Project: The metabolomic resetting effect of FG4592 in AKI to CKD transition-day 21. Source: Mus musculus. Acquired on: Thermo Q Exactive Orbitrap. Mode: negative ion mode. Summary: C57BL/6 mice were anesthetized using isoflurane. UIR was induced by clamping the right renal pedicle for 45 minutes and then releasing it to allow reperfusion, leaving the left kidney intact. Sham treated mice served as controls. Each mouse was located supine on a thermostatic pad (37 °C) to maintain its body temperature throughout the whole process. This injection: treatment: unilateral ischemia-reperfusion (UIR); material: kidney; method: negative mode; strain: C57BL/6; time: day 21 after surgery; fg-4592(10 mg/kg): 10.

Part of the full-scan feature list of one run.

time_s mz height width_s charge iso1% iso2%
31 134.046 8.9e5 9 1 7 -
31 255.233 4.7e5 4 - - -
31 126.018 2.1e5 4 - - -
31 241.083 1.5e5 9 - - -
31 163.060 1.5e5 34 - - -
31 303.234 1.2e5 5 - - -
31 139.014 1.1e5 33 - - -
31 277.145 9.6e4 4 - - -
31 287.089 9.2e4 12 - - -
31 233.155 8.3e4 4 - - -
31 171.102 8.2e4 5 - - -
31 138.055 8.1e4 44 - - -
31 293.213 6.3e4 5 - - -
31 287.166 5.6e4 29 - - -
31 227.067 4.5e4 13 - - -
31 227.129 4.2e4 39 - - -
31 169.086 3.6e4 9 - - -
33 121.028 5.9e5 35 - - -
33 115.919 4.7e5 5 - - -
33 135.044 4.4e5 7 - - -
33 135.893 3.8e5 24 - - -
33 148.043 3.2e5 11 - - -
33 118.050 3.1e5 7 - - -
33 143.034 2.1e5 16 - - -
33 151.039 1.5e5 32 - - -
33 146.024 1.5e5 9 - - -
33 140.985 1.4e5 18 - - -
33 125.023 1.2e5 45 - - -
33 297.120 1.0e5 12 - - -
33 153.029 7.4e4 39 - - -
33 193.050 6.9e4 43 - - -
33 157.086 6.6e4 11 - - -
33 139.050 5.8e4 12 - - -
33 200.029 5.7e4 8 - - -
33 110.035 4.6e4 11 - - -
35 125.034 3.8e5 9 - - -
35 137.023 3.1e5 7 - - -
35 124.039 2.2e5 7 - - -
35 144.044 1.5e5 48 - - -
35 181.050 1.1e5 42 - - -
35 172.097 9.9e4 45 - - -
35 143.914 8.9e4 34 - - -
35 140.034 8.8e4 42 - - -
35 171.077 5.8e4 47 - - -
35 161.035 5.2e4 17 - - -
36 136.890 6.0e5 5 - - -
36 87.007 2.9e5 8 - - -
36 116.034 2.2e5 8 1 6 -
36 129.018 1.9e5 8 - - -
36 136.039 1.3e5 14 - - -
36 155.045 6.7e4 24 - - -
36 170.832 5.3e4 15 - - -
36 170.045 5.1e4 35 - - -
36 162.055 3.6e4 12 - - -
36 168.835 3.6e4 10 - - -
36 100.003 3.3e4 37 - - -
38 126.030 2.5e5 12 - - -
38 112.003 5.0e4 35 - - -
38 167.045 3.6e4 21 - - -
39 163.014 4.0e4 34 - - -
40 134.046 5.9e5 3 - - -
40 131.034 1.8e5 12 - - -
40 129.018 1.8e5 2 - - -
40 147.029 1.6e5 10 - - -
40 110.023 9.9e4 43 - - -
40 145.049 9.0e4 11 - - -
40 215.032 5.8e4 29 - - -
40 157.050 4.2e4 35 - - -
41 270.889 9.1e4 30 - - -
41 351.861 7.0e4 28 - - -
41 253.093 4.8e4 37 - - -
41 177.030 3.5e4 19 - - -
41 127.014 2.4e5 10 - - -
41 171.019 2.0e5 19 1 13 -
41 112.014 7.2e4 31 - - -
41 160.039 6.4e4 45 - - -
41 165.040 8.0e5 34 - - -
41 87.007 4.0e5 5 - - -
41 158.081 3.9e5 14 - - -
41 122.023 3.9e5 12 - - -
41 130.050 2.5e5 29 - - -
41 162.019 1.5e5 39 - - -
41 219.051 1.4e5 46 - - -
41 286.913 1.0e5 24 - - -
41 235.953 7.1e4 28 - - -
41 164.034 6.5e4 45 - - -
41 123.019 4.6e4 30 - - -
41 171.065 4.2e4 39 - - -
41 163.003 3.9e4 16 - - -
43 116.034 2.6e5 4 - - -
43 134.046 5.1e5 1 - - -
43 166.050 6.1e4 42 - - -
43 240.871 4.0e4 31 - - -
43 209.934 3.7e4 26 - - -
43 122.023 4.0e5 3 - - -
43 216.013 5.8e4 41 - - -
43 147.065 5.5e4 40 - - -
43 109.028 4.1e4 35 - - -
43 218.963 3.9e4 25 - - -
44 151.050 7.5e4 37 - - -
44 149.023 7.1e4 37 - - -
44 192.066 7.1e4 48 - - -
44 117.927 2.7e5 31 - - -
44 156.066 1.4e5 34 - - -
44 210.931 1.3e5 27 - - -
44 136.033 7.5e4 18 - - -
44 133.049 7.2e4 39 - - -
44 194.898 5.9e4 3 - - -
44 313.932 4.6e4 23 - - -
44 215.009 4.6e5 45 - - -
44 137.023 3.3e5 5 - - -
44 144.065 2.5e5 14 - - -
44 127.014 2.4e5 4 - - -
44 172.957 1.9e5 30 - - -
44 164.057 9.6e4 46 - - -
44 288.910 3.9e4 20 - - -
44 201.113 3.9e4 35 - - -
45 136.890 5.6e5 2 - - -
45 131.034 2.0e5 1 1 10 -
45 114.933 1.2e5 32 - - -
45 123.007 1.2e5 37 - - -
45 118.926 7.6e4 32 - - -
45 154.050 6.3e4 41 - - -
45 194.896 6.2e4 15 - - -
45 154.946 4.2e4 30 - - -
45 141.029 9.8e4 39 - - -
45 190.014 5.6e4 39 - - -
45 152.045 4.3e4 12 - - -
45 176.894 3.4e4 22 - - -
45 162.030 3.3e4 30 - - -
45 126.030 2.3e5 5 - - -
45 119.034 9.2e4 16 - - -
45 163.039 5.3e4 42 - - -
45 239.077 5.1e4 34 - - -
46 122.023 4.3e5 1 - - -
46 208.934 3.3e5 28 - - -
46 124.039 3.3e5 5 - - -
46 144.065 2.4e5 7 - - -
46 131.034 2.0e5 1 - - -
46 116.034 2.5e5 5 - - -
47 136.890 5.0e5 2 - - -
47 129.054 1.5e5 16 - - -
47 232.925 4.9e4 23 - - -
47 194.913 4.6e4 17 - - -
47 150.055 4.5e4 11 - - -
47 186.076 3.3e4 40 - - -
47 117.018 2.9e5 6 - - -
47 191.034 1.8e5 37 - - -
47 274.881 1.4e5 31 - - -
47 165.055 6.5e4 41 - - -
47 184.061 5.6e4 44 - - -
47 185.081 4.6e4 26 - - -
47 173.117 3.6e4 35 - - -
47 87.007 3.7e5 3 - - -
47 352.858 3.7e4 27 - - -
47 122.023 4.3e5 2 - - -
47 350.861 2.6e5 30 - - -
48 159.065 9.5e4 46 - - -
48 186.113 5.4e4 41 - - -
48 195.909 3.8e4 3 - - -
49 428.838 4.8e4 26 1 40 -
49 132.922 3.7e4 29 - - -
50 136.890 4.5e5 3 - - -
50 87.007 3.8e5 4 - - -
50 137.023 3.4e5 4 - - -
50 124.039 3.0e5 3 - - -
50 118.050 2.0e5 2 - - -
50 147.029 1.8e5 7 - - -
50 129.054 1.6e5 4 - - -
50 194.897 5.7e4 6 - - -
50 159.085 4.0e4 35 - - -
50 131.034 1.8e5 2 - - -
50 132.899 8.3e4 18 - - -
51 126.030 1.9e5 6 - - -
51 171.946 3.7e4 30 - - -
52 116.034 2.3e5 2 - - -
52 118.050 2.0e5 2 - - -
52 129.018 1.9e5 4 - - -
53 195.050 1.0e5 35 - - -
53 194.898 6.4e4 12 - - -
53 273.884 3.3e5 33 - - -
53 116.034 2.3e5 2 - - -
53 148.060 9.3e4 43 - - -
53 166.043 5.4e4 32 - - -
53 129.018 1.9e5 2 - - -
54 137.023 3.1e5 6 - - -
54 88.002 4.3e4 41 - - -
55 124.039 3.2e5 4 - - -
55 126.030 1.8e5 2 1 6 -
55 139.002 4.5e4 35 - - -
55 138.030 4.2e4 32 - - -
55 130.086 6.5e5 7 - - -
55 122.023 4.4e5 14 - - -
55 144.065 2.2e5 7 - - -
55 129.054 1.8e5 14 1 9 -
55 312.096 7.9e4 43 - - -
55 194.915 6.8e4 31 - - -
56 117.018 2.5e5 9 - - -
56 126.030 1.7e5 8 1 7 9
56 197.902 4.6e4 31 - - -
